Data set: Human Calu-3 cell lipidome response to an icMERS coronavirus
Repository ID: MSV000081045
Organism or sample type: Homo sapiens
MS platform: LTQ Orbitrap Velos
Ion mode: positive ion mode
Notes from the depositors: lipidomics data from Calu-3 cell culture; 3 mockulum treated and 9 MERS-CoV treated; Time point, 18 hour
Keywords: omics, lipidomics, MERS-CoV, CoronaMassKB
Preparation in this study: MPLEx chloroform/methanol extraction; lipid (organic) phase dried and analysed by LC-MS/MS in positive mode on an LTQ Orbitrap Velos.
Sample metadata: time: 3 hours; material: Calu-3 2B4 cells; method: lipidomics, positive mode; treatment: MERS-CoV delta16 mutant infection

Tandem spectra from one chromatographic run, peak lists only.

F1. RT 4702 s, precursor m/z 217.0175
59.0863(29%)
60.0193(4%)
80.9301(4%)
95.0664(3%)
97.1276(2%)
111.0095(11%)
114.0649(7%)
114.9424(7%)
129.0194(11%)
130.0822(3%)
135.0777(2%)
155.0496(89%)
157.0112(75%)
158.0438(10%)
161.1020(3%)
171.1464(7%)
173.1144(49%)
175.0451(14%)
175.9819(4%)
180.9303(4%)
183.2217(2%)
199.0941(100%)

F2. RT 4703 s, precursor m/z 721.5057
184.0300(63%)
185.0931(18%)
437.4424(14%)
464.8790(18%)
519.5822(13%)
573.6068(13%)
600.0090(12%)
636.2390(27%)
640.1561(24%)
661.4423(61%)
662.3543(43%)
663.4881(60%)
678.4581(38%)
679.3201(13%)
685.5406(15%)
691.2812(17%)
692.4362(13%)
702.9323(50%)
703.6897(100%)
704.7112(41%)
705.7789(19%)
713.0833(18%)

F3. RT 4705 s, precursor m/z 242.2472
122.9528(1%)
138.9846(4%)
139.9683(6%)
139.9968(1%)
140.9645(1%)
140.9714(1%)
140.9986(2%)
141.9650(2%)
141.9958(4%)
163.9684(1%)
164.9996(1%)
165.9646(1%)
165.9962(1%)
181.9794(4%)
182.0255(1%)
182.9737(11%)
183.0221(3%)
183.9757(4%)
183.9933(1%)
184.9900(2%)
200.9853(1%)
242.2476(100%)

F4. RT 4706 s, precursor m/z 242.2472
128.1010(2%)
155.1288(4%)
168.1178(2%)
169.0501(3%)
181.0300(4%)
181.9864(49%)
182.9661(100%)
183.9965(37%)
185.0309(2%)
185.8160(2%)
196.1804(4%)
200.0538(11%)
201.0573(4%)
206.1949(4%)
207.2574(2%)
224.1923(18%)
225.1800(17%)
242.2453(69%)

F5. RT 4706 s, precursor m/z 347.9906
153.8712(92%)
155.0119(93%)
184.8088(82%)
212.2195(100%)
269.2743(100%)

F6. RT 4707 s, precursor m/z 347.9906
119.1551(13%)
121.0059(16%)
160.0363(14%)
166.1376(15%)
209.0732(14%)
210.1056(38%)
227.1488(21%)
260.1225(18%)
263.2253(34%)
265.2404(18%)
266.0955(16%)
270.2109(15%)
288.1746(76%)
289.1989(37%)
290.1940(26%)
304.2821(15%)
306.1586(73%)
306.9706(28%)
312.2860(43%)
313.3279(55%)
330.3128(100%)
331.1917(41%)

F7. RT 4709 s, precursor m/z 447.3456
85.0203(19%)
99.0848(17%)
141.0506(71%)
148.9177(6%)
289.0885(100%)
307.1441(32%)
429.2694(5%)
431.2442(2%)
447.3512(11%)

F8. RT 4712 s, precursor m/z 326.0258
137.1155(3%)
150.0865(3%)
156.1893(2%)
210.2101(4%)
243.9648(4%)
251.1412(3%)
252.2526(3%)
265.2046(5%)
266.0345(100%)
267.1213(50%)
268.1791(6%)
280.1632(3%)
284.2424(10%)
290.2957(4%)
291.3545(3%)
293.2540(3%)
308.2126(33%)
309.2603(12%)
318.1560(2%)

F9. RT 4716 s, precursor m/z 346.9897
163.0389(9%)
187.2347(7%)
203.0804(7%)
206.9943(10%)
239.3008(6%)
242.1597(8%)
259.2359(16%)
262.1051(16%)
263.2549(6%)
273.2638(11%)
277.2983(9%)
287.0917(26%)
291.1286(15%)
301.2715(14%)
302.0871(9%)
303.1971(9%)
304.0966(7%)
305.1396(6%)
319.3937(16%)
329.3381(100%)
330.2805(14%)
344.4186(7%)

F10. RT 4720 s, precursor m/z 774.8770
184.0731(13%)
774.8767(100%)

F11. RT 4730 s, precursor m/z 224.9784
105.0551(3%)
106.9629(3%)
109.1165(3%)
111.0924(5%)
115.9749(3%)
121.0856(5%)
124.0702(4%)
137.1339(7%)
148.9932(4%)
151.0017(3%)
165.0376(9%)
166.1475(4%)
168.1831(5%)
169.1842(4%)
179.0459(26%)
182.1847(13%)
183.0666(17%)
183.9588(12%)
189.2157(13%)
197.1463(7%)
207.0785(100%)
208.0860(21%)

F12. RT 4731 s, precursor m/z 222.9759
84.9715(5%)
109.1197(8%)
113.1157(7%)
121.1139(8%)
123.0687(11%)
137.0953(8%)
147.0762(7%)
149.1095(7%)
151.0210(6%)
153.0553(9%)
163.0003(24%)
163.9913(5%)
177.0496(9%)
178.1576(6%)
179.1400(6%)
181.1500(12%)
182.0032(23%)
186.9172(9%)
195.1804(11%)
205.1174(100%)
206.0688(10%)
206.9831(20%)

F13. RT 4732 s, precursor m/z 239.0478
116.9677(27%)
117.9710(9%)
124.1121(2%)
133.0854(4%)
138.0002(57%)
138.1273(3%)
138.9859(2%)
156.0106(4%)
162.0002(27%)
179.0266(100%)
180.0110(5%)
180.9946(43%)
182.1537(11%)
195.0363(6%)
196.0392(30%)
196.1687(3%)
197.0404(65%)
221.2020(6%)
222.1847(4%)

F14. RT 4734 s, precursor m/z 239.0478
89.1243(2%)
124.1477(5%)
133.0434(6%)
138.0642(3%)
150.8904(3%)
169.0388(2%)
178.1293(7%)
178.9798(100%)
180.1136(2%)
181.1060(6%)
182.0417(7%)
193.1406(6%)
194.9314(3%)
195.9909(22%)
196.9742(45%)
203.2346(4%)
221.1104(50%)
222.1642(13%)

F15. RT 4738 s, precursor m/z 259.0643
71.0690(11%)
72.0728(10%)
121.0943(10%)
151.0914(12%)
155.1097(10%)
156.8953(16%)
159.0896(7%)
163.0862(7%)
173.0607(11%)
177.2271(13%)
185.1392(19%)
189.1915(22%)
193.0010(8%)
199.2187(27%)
203.2002(16%)
213.1895(12%)
217.0632(35%)
217.9023(19%)
223.1845(22%)
229.9308(9%)
241.1612(100%)
242.1408(21%)

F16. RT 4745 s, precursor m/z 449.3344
85.0620(7%)
86.0427(7%)
99.0460(8%)
141.0460(34%)
142.1187(34%)
167.9827(6%)
289.1929(24%)
290.1226(45%)
291.0764(36%)
308.1510(14%)
309.2331(13%)
345.2836(5%)
361.2959(7%)
363.9859(6%)
365.1084(11%)
367.1585(8%)
389.2427(25%)
390.1845(8%)
391.1636(30%)
431.3496(100%)
432.4178(21%)
433.1873(6%)

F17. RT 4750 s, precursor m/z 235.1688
123.0851(3%)
135.0338(10%)
136.1064(5%)
137.0528(3%)
157.0712(4%)
163.1284(3%)
165.1269(3%)
175.1325(18%)
176.0648(8%)
177.1181(6%)
178.1900(5%)
178.9916(19%)
189.1634(4%)
191.0969(3%)
192.0811(5%)
192.9749(100%)
194.0723(5%)
207.1053(3%)
215.1043(3%)
217.1515(62%)
218.1414(10%)
218.8832(5%)

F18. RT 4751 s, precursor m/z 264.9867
97.1008(2%)
221.9924(8%)
222.9766(100%)
223.9779(76%)
224.9787(26%)
247.2417(6%)
247.9717(3%)
264.9866(82%)

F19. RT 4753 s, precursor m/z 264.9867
81.0427(5%)
109.0988(7%)
111.1391(3%)
121.0683(3%)
123.1136(3%)
135.1147(7%)
137.0538(5%)
139.0894(3%)
149.1000(5%)
151.0695(5%)
163.1451(5%)
165.1349(3%)
177.1663(6%)
180.9978(2%)
191.1579(2%)
205.0845(5%)
206.1574(2%)
207.1673(6%)
209.2191(2%)
247.2285(100%)

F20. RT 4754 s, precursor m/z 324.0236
123.0400(8%)
151.1162(5%)
180.0325(16%)
181.0018(5%)
185.1158(5%)
212.1100(4%)
224.1512(7%)
237.2292(6%)
251.1877(6%)
254.1849(5%)
262.2242(6%)
263.1310(10%)
264.0920(100%)
265.0258(94%)
266.0063(34%)
267.0868(9%)
281.1937(14%)
282.3208(10%)
288.2217(8%)
296.3710(7%)
306.2380(87%)
307.2895(30%)

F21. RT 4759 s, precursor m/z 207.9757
99.0370(7%)
102.0621(10%)
110.0831(17%)
121.0890(8%)
122.1430(8%)
123.1056(19%)
124.0724(21%)
128.0515(7%)
136.0127(7%)
147.0188(11%)
149.0960(25%)
150.0463(45%)
151.0489(51%)
163.0656(13%)
164.0782(14%)
164.9790(22%)
166.0141(100%)
166.9901(25%)
180.2177(49%)
190.1969(49%)
191.1148(50%)
193.1831(21%)

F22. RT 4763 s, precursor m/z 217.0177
97.0931(3%)
115.0354(5%)
119.0538(5%)
130.0767(12%)
132.9333(5%)
143.0758(5%)
155.0401(70%)
157.1941(100%)
158.0099(12%)
159.1255(10%)
161.1467(5%)
172.1421(3%)
173.1056(56%)
174.0244(4%)
175.0108(10%)
176.1660(3%)
181.0602(3%)
189.1199(2%)
199.1305(74%)
200.0766(11%)

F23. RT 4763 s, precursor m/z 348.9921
90.0297(37%)
108.1490(37%)
135.8219(30%)
288.9836(100%)
331.2373(38%)

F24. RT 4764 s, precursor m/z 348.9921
81.0742(5%)
123.0662(7%)
150.9755(5%)
163.2102(5%)
167.1634(4%)
177.1113(4%)
179.0587(5%)
187.0469(6%)
195.1379(6%)
233.1676(4%)
267.1572(6%)
275.2263(4%)
287.2424(3%)
289.1121(34%)
291.2449(15%)
303.3104(12%)
305.2714(7%)
313.3757(12%)
321.3887(4%)
331.2404(100%)
332.3062(10%)
340.7960(4%)

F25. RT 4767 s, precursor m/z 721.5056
184.1252(50%)
401.3094(11%)
432.9966(10%)
469.4636(13%)
495.4161(11%)
533.4123(13%)
536.9214(13%)
565.5574(14%)
595.8171(20%)
597.7509(26%)
622.6136(10%)
640.1802(10%)
647.6431(15%)
658.6368(14%)
659.6023(11%)
661.4829(100%)
662.6414(20%)
663.6029(31%)
680.1619(16%)
685.7601(22%)
703.7239(96%)
705.6584(22%)

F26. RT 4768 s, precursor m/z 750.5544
266.2165(8%)
292.2671(6%)
361.2910(14%)
364.1877(100%)
364.8812(5%)
366.4129(7%)
387.3198(48%)
390.2381(74%)
392.3622(17%)
412.3528(6%)
513.4655(5%)
609.6387(24%)
626.6113(7%)
666.3541(7%)
690.5761(6%)
692.6757(13%)
693.3790(6%)
707.6803(11%)
708.6400(6%)
719.9097(6%)
732.6391(50%)
733.6015(16%)

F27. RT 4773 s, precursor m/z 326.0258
163.9604(2%)
212.2474(2%)
225.1692(2%)
250.2847(2%)
251.0923(3%)
252.1799(2%)
264.1046(5%)
265.9997(100%)
266.9696(45%)
268.0763(5%)
269.1625(2%)
281.3209(3%)
283.1043(4%)
284.2944(5%)
284.9258(2%)
290.2240(3%)
308.2820(24%)
309.2297(11%)

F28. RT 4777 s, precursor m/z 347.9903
86.1202(20%)
209.8300(16%)
222.2270(14%)
227.1257(11%)
238.2321(14%)
252.1674(13%)
254.2616(10%)
260.0555(14%)
262.1283(9%)
266.0864(14%)
272.1486(12%)
275.2989(15%)
288.0926(16%)
290.1897(33%)
303.9695(35%)
306.1180(31%)
312.0167(11%)
313.0944(18%)
320.2021(9%)
324.9589(10%)
330.2623(100%)
331.0946(11%)

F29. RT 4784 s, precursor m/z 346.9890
120.9605(8%)
149.1540(11%)
179.1146(6%)
187.1543(8%)
219.2099(7%)
226.2425(9%)
237.0881(6%)
247.1281(6%)
251.1870(6%)
259.2505(15%)
263.0333(10%)
264.9911(9%)
269.2043(6%)
285.3560(6%)
287.2785(36%)
289.1021(24%)
303.3394(7%)
305.1671(5%)
315.3285(8%)
328.2319(6%)
329.3463(100%)
330.3069(16%)

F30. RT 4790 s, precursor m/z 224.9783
99.1200(2%)
101.1316(2%)
109.0937(2%)
123.1100(15%)
124.1652(3%)
137.0799(4%)
150.1013(3%)
151.0464(10%)
152.1344(2%)
165.0805(17%)
166.1688(4%)
167.0553(6%)
168.1471(8%)
179.1352(19%)
180.1021(3%)
183.1307(12%)
183.9913(10%)
187.0970(6%)
189.1566(12%)
190.2369(2%)
207.1758(100%)
208.1433(20%)

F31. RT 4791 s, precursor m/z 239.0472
116.9678(23%)
117.9714(7%)
133.0869(3%)
138.0003(65%)
138.9846(4%)
156.0115(6%)
162.0003(30%)
164.1461(2%)
179.0267(100%)
180.0108(5%)
180.9948(44%)
181.0847(2%)
182.1538(13%)
195.0357(5%)
196.0393(29%)
196.1690(3%)
197.0406(81%)
221.1541(2%)
221.2018(6%)
222.1845(4%)

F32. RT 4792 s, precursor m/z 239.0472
89.0892(2%)
112.9827(2%)
124.1613(3%)
125.1105(3%)
133.0745(11%)
137.1143(3%)
138.1128(2%)
139.1309(2%)
177.1254(8%)
178.9160(100%)
180.0365(4%)
181.1372(5%)
182.1552(9%)
193.1226(5%)
196.0823(12%)
197.0077(41%)
198.0507(3%)
203.1890(5%)
211.1138(3%)
221.1042(50%)
222.1655(9%)

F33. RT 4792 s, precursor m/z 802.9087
124.9995(1%)
184.0731(21%)
802.9080(100%)

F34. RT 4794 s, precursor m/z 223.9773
71.0553(10%)
99.0127(15%)
110.0610(54%)
112.1142(10%)
124.1055(20%)
136.9657(10%)
137.9525(9%)
141.0648(16%)
148.0726(22%)
164.0879(100%)
165.1875(11%)
167.1299(20%)
168.0886(30%)
178.7993(14%)
181.1535(22%)
182.0605(38%)
183.0160(11%)
188.1641(9%)
196.1999(13%)
201.1565(12%)
206.1470(100%)
207.1170(65%)

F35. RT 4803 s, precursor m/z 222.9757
109.0875(7%)
123.0341(7%)
127.1078(7%)
135.0893(5%)
137.0512(8%)
145.0790(5%)
149.0801(6%)
151.1458(4%)
154.0980(5%)
161.0844(6%)
162.8565(28%)
163.8020(8%)
165.1426(11%)
177.0975(9%)
181.1241(6%)
181.9045(46%)
187.1289(11%)
194.1945(4%)
195.2040(3%)
205.1490(100%)
206.1805(9%)
207.0228(9%)

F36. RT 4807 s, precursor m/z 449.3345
99.0628(4%)
141.1154(8%)
142.1528(8%)
179.0459(3%)
279.2677(2%)
289.2160(6%)
290.2726(15%)
291.2442(13%)
308.1912(2%)
309.3068(4%)
364.1073(2%)
365.2769(3%)
367.0121(3%)
389.1427(7%)
390.1579(3%)
391.2925(9%)
393.4720(3%)
407.1805(5%)
413.4266(4%)
431.4372(34%)
432.4400(10%)
449.3316(100%)

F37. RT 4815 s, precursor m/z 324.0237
113.1351(4%)
173.0986(5%)
179.9312(9%)
207.1609(6%)
211.1675(6%)
212.0854(5%)
221.1012(5%)
225.2844(4%)
227.2803(3%)
238.9900(8%)
261.0046(4%)
264.0751(99%)
264.9755(100%)
266.0245(25%)
268.2221(5%)
278.1817(4%)
282.2096(10%)
296.2839(7%)
305.3351(29%)
306.2331(75%)
307.1895(32%)
307.9197(4%)

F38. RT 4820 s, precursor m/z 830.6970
184.0048(100%)
574.2675(4%)
592.5897(2%)
645.6999(3%)
669.1283(2%)
689.9217(11%)
721.4327(2%)
746.4058(3%)
748.7668(3%)
768.7945(3%)
770.6560(5%)
771.6636(6%)
772.7003(2%)
787.9695(3%)
812.7485(15%)
813.8446(3%)

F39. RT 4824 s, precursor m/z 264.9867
95.0676(5%)
109.1028(7%)
111.0701(4%)
123.1199(5%)
135.0634(8%)
137.0445(4%)
139.0745(4%)
149.1361(8%)
151.1353(5%)
155.1310(3%)
163.1399(5%)
165.0893(5%)
177.1680(11%)
181.0498(3%)
191.2404(4%)
205.1180(7%)
207.0359(4%)
219.1765(6%)
223.1990(6%)
229.2634(3%)
247.2131(100%)
248.1260(5%)

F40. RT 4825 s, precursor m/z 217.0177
59.0473(15%)
111.1213(4%)
114.0841(4%)
115.0046(12%)
119.0991(4%)
129.0225(8%)
130.0087(3%)
133.0478(4%)
134.9093(7%)
147.1068(11%)
155.0783(89%)
157.0543(100%)
157.9296(30%)
158.9218(4%)
161.0236(3%)
171.1139(5%)
173.0210(85%)
175.0199(17%)
176.0117(5%)
182.8790(6%)
199.0862(97%)
200.1758(12%)

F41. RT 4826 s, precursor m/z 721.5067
184.1036(39%)
397.4362(21%)
485.6778(9%)
531.4526(13%)
534.5234(11%)
543.5536(14%)
597.6382(33%)
599.8372(15%)
636.2254(25%)
637.4708(13%)
640.0212(14%)
660.0930(18%)
661.4315(62%)
662.4178(11%)
663.3172(11%)
685.5132(20%)
686.7373(15%)
689.6903(11%)
702.6711(13%)
703.7574(100%)
704.7321(23%)
705.7723(24%)

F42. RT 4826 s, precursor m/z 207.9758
98.9266(1%)
99.0976(1%)
125.9055(1%)
150.8814(1%)
151.1234(2%)
166.0867(2%)
190.1200(1%)
190.1567(1%)
207.9758(100%)

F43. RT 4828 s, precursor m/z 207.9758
96.0240(5%)
108.0057(15%)
113.1127(18%)
114.0052(6%)
115.9178(35%)
128.1677(9%)
137.0990(8%)
147.9905(31%)
149.1031(30%)
150.1061(9%)
151.1472(9%)
152.0120(19%)
165.1470(33%)
166.1346(74%)
166.9749(71%)
172.1968(9%)
181.0227(9%)
190.1288(100%)
191.1263(77%)
192.0638(28%)

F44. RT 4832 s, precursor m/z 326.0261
86.1055(2%)
135.0590(3%)
170.0869(2%)
225.1853(4%)
238.1639(4%)
249.0905(3%)
251.1444(7%)
253.1765(2%)
264.2569(4%)
265.2467(7%)
265.9679(100%)
267.0219(52%)
268.1857(3%)
281.0311(4%)
284.1544(5%)
285.0407(5%)
290.2097(2%)
292.3316(2%)
307.2592(7%)
308.2228(51%)
309.1557(18%)
309.7732(2%)

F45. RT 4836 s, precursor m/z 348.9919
162.9860(6%)
165.1966(5%)
167.1142(7%)
181.1363(9%)
186.9694(7%)
193.1869(6%)
195.2223(8%)
205.2137(6%)
231.1991(6%)
233.1213(7%)
261.2802(6%)
265.2049(6%)
267.0401(20%)
277.3320(6%)
289.2971(15%)
291.2579(21%)
303.2586(7%)
305.1464(8%)
330.4019(6%)
331.3742(100%)
332.1794(17%)
340.2591(13%)

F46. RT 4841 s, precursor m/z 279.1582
109.0419(3%)
123.0837(3%)
134.8701(3%)
136.9963(5%)
148.9481(17%)
167.1282(11%)
172.1295(5%)
191.0287(3%)
205.0991(44%)
217.2468(6%)
219.1854(9%)
220.2267(9%)
221.1168(8%)
233.1318(5%)
235.1313(5%)
237.1102(6%)
243.2180(8%)
251.2085(4%)
261.1519(63%)
262.2660(16%)
263.2939(7%)
279.1551(100%)

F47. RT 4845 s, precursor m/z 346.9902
162.9871(8%)
165.1842(10%)
189.1846(17%)
193.0060(8%)
219.2533(9%)
234.2459(7%)
259.2336(7%)
261.1982(8%)
265.0169(18%)
277.3212(7%)
284.0836(7%)
285.3363(7%)
287.1338(28%)
289.1030(14%)
291.3380(10%)
305.1237(26%)
315.1013(14%)
319.3527(14%)
324.2207(16%)
329.1994(100%)
344.3339(8%)
345.3817(11%)

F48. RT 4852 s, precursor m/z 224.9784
109.1326(3%)
110.0559(5%)
113.0270(6%)
118.9226(2%)
123.0873(7%)
124.0479(4%)
125.1448(6%)
126.1363(2%)
137.1295(5%)
151.0488(5%)
153.0032(2%)
165.0434(15%)
168.1416(10%)
169.1440(3%)
179.1444(20%)
183.0844(10%)
183.9865(12%)
195.1263(2%)
197.1398(9%)
207.0743(100%)
208.1034(4%)
208.9665(2%)

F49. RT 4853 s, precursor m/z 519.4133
235.1461(7%)
333.2305(7%)
349.2119(9%)
375.2122(10%)
387.2392(11%)
408.4028(8%)
415.4848(7%)
430.4185(9%)
437.2548(8%)
445.4507(10%)
457.3916(8%)
459.4094(40%)
460.2833(14%)
461.3931(26%)
462.2996(9%)
477.3286(6%)
483.5042(11%)
491.4688(9%)
501.5292(100%)
502.3951(26%)
503.4472(15%)
511.1826(24%)

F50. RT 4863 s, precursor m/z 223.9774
110.1264(33%)
116.0457(12%)
124.1303(16%)
135.0388(17%)
138.0321(17%)
147.1225(26%)
148.1011(66%)
150.0784(10%)
163.9739(91%)
165.0505(19%)
166.1838(26%)
167.1603(39%)
178.1472(18%)
179.1544(13%)
180.1527(10%)
181.1798(25%)
182.1224(12%)
187.1739(10%)
188.1607(12%)
196.0273(14%)
206.2378(100%)
207.1424(31%)

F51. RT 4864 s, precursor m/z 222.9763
113.0128(5%)
121.0446(6%)
124.0485(4%)
125.1279(4%)
135.0907(7%)
138.1496(6%)
139.0698(5%)
149.1415(7%)
153.1408(7%)
154.8303(4%)
163.0797(20%)
165.1111(13%)
166.0722(4%)
177.1391(12%)
179.1001(9%)
181.1521(21%)
182.0378(29%)
193.2350(6%)
195.2011(17%)
205.1748(100%)
206.0737(5%)
207.0066(10%)

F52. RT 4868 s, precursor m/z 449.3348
99.1156(8%)
141.1340(32%)
142.1485(39%)
149.0121(6%)
289.2738(18%)
290.1497(16%)
291.1603(41%)
308.2491(5%)
335.2662(6%)
347.6929(6%)
364.1570(9%)
387.4428(6%)
389.3105(26%)
390.2477(8%)
391.2340(22%)
392.1471(6%)
393.3454(6%)
403.1063(8%)
408.2138(12%)
414.3423(7%)
431.4024(100%)
432.3779(23%)

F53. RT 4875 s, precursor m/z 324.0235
222.9763(19%)
264.0027(42%)
264.9865(100%)
265.9882(6%)

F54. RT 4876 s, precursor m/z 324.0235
179.0377(5%)
180.1341(10%)
235.2745(8%)
236.2508(5%)
237.1989(5%)
239.0215(5%)
249.1865(6%)
264.0266(88%)
265.0143(100%)
266.0651(27%)
267.1766(10%)
278.2998(5%)
279.2253(4%)
281.1537(8%)
282.2287(11%)
283.1271(6%)
288.2441(7%)
305.3183(11%)
306.2394(64%)
307.3120(26%)
308.2533(3%)
314.8510(11%)

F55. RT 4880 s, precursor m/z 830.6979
183.9805(100%)
492.5850(2%)
527.5004(2%)
689.7664(13%)
725.4158(2%)
752.8612(2%)
756.8436(2%)
767.3168(2%)
770.6086(3%)
771.6357(6%)
772.7687(4%)
787.9172(4%)
812.7017(6%)
813.6047(4%)

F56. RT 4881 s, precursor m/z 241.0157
85.0134(2%)
113.0757(3%)
180.9777(100%)
181.9314(68%)
182.9634(9%)
185.1769(2%)
197.1720(2%)
199.0648(9%)
205.1604(9%)
223.1198(54%)
224.0617(5%)

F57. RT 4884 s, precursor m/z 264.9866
97.1008(3%)
135.1171(2%)
221.9923(7%)
222.9766(100%)
223.9778(77%)
224.9787(28%)
247.2416(6%)
247.9713(3%)
264.9865(86%)

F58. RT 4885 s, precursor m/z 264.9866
81.0820(6%)
83.0831(3%)
95.0806(5%)
97.0469(6%)
109.0640(5%)
123.1622(3%)
125.0333(4%)
135.0621(9%)
137.0558(4%)
149.0760(9%)
151.0964(4%)
163.0451(5%)
177.2080(5%)
181.0477(3%)
191.0504(4%)
205.0580(5%)
206.0016(3%)
207.0707(4%)
209.2091(5%)
246.2476(4%)
247.1825(100%)
248.1644(6%)

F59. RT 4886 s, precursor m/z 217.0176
59.0850(35%)
111.1099(5%)
112.9772(6%)
114.0829(9%)
115.0380(4%)
133.0789(6%)
147.1810(6%)
155.0655(97%)
157.0632(100%)
157.9903(8%)
158.8990(6%)
161.1398(3%)
171.1354(5%)
173.1527(97%)
175.1580(11%)
181.9136(9%)
183.0009(2%)
188.1541(2%)
189.1863(8%)
191.0388(8%)
199.1594(58%)
200.1272(9%)

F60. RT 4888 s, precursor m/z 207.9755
95.9701(1%)
102.1064(1%)
111.8728(1%)
125.0698(1%)
151.1228(2%)
166.0863(3%)
180.8304(1%)
190.1218(2%)
190.1588(1%)
207.9756(100%)

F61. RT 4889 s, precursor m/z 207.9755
111.9865(14%)
116.1041(44%)
121.9191(10%)
124.9912(21%)
138.0113(14%)
147.9791(13%)
149.0638(22%)
150.1822(40%)
151.0405(38%)
152.0748(28%)
153.0015(5%)
162.1407(7%)
164.0157(29%)
166.0391(100%)
167.0011(23%)
173.0278(14%)
175.9549(8%)
178.2016(9%)
180.1020(44%)
188.1046(9%)
191.1146(64%)
192.1689(17%)

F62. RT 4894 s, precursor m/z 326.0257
222.9939(3%)
223.9778(3%)
224.9786(33%)
266.0051(41%)
266.9891(100%)

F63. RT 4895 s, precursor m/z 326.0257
111.0226(3%)
123.0078(3%)
163.1124(2%)
175.0752(4%)
183.1599(3%)
210.1270(3%)
211.1960(2%)
221.0307(3%)
252.1154(3%)
265.0588(2%)
265.9916(100%)
267.0334(53%)
268.1568(8%)
269.0693(6%)
280.1280(5%)
281.2764(2%)
282.1728(5%)
284.0918(5%)
298.2203(5%)
307.2766(3%)
308.2958(34%)
309.2404(13%)
